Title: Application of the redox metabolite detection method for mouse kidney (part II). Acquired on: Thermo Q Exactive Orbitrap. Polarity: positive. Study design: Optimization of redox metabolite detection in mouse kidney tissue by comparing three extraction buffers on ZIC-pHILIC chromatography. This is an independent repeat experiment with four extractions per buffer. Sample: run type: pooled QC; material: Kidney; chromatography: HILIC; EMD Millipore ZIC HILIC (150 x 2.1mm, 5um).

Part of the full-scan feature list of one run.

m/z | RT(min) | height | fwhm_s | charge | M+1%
484.276 | 11.75 | 4.3e4 | 15 | - | -
236.897 | 11.75 | 4.2e4 | 35 | - | -
145.985 | 11.75 | 3.7e4 | 17 | - | -
185.117 | 11.75 | 3.6e4 | 37 | - | -
189.123 | 11.75 | 3.4e4 | 37 | - | -
139.075 | 11.75 | 3.1e4 | 11 | - | -
256.263 | 11.75 | 2.8e4 | 13 | - | -
137.060 | 11.75 | 2.7e4 | 9 | - | -
265.111 | 11.78 | 1.7e5 | 41 | - | -
242.641 | 11.78 | 1.5e5 | 17 | 2 | 37
292.042 | 11.78 | 3.7e4 | 9 | - | -
226.159 | 11.78 | 3.5e4 | 57 | - | -
177.054 | 11.78 | 3.2e4 | 22 | - | -
256.175 | 11.78 | 3.1e4 | 24 | - | -
312.167 | 11.78 | 2.8e4 | 9 | - | -
486.201 | 11.78 | 2.7e4 | 11 | - | -
635.142 | 11.82 | 2.9e5 | 15 | 1 | 22
669.079 | 11.82 | 1.6e5 | 15 | - | -
657.124 | 11.82 | 8.5e4 | 11 | - | -
651.106 | 11.82 | 6.2e4 | 13 | - | -
684.202 | 11.82 | 4.8e4 | 52 | - | -
691.059 | 11.82 | 4.2e4 | 9 | - | -
156.102 | 11.82 | 3.3e4 | 9 | - | -
307.083 | 11.85 | 2.3e5 | 15 | 2 | 30
164.920 | 11.85 | 2.1e5 | 20 | - | -
316.161 | 11.85 | 7.3e4 | 13 | - | -
204.913 | 11.85 | 4.9e4 | 15 | - | -
684.255 | 11.85 | 4.6e4 | 13 | - | -
73.065 | 11.85 | 4.6e4 | 9 | - | -
180.894 | 11.85 | 4.3e4 | 13 | - | -
265.179 | 11.85 | 4.2e4 | 11 | - | -
679.105 | 11.85 | 4.2e4 | 9 | - | -
689.211 | 11.85 | 3.8e4 | 15 | - | -
192.138 | 11.85 | 3.8e4 | 33 | - | -
158.913 | 11.85 | 3.4e4 | 22 | - | -
102.091 | 11.85 | 3.2e4 | 11 | - | -
142.938 | 11.89 | 2.8e5 | 17 | - | -
262.887 | 11.89 | 7.0e4 | 13 | - | -
671.074 | 11.89 | 6.9e4 | 13 | - | -
198.896 | 11.89 | 5.5e4 | 13 | - | -
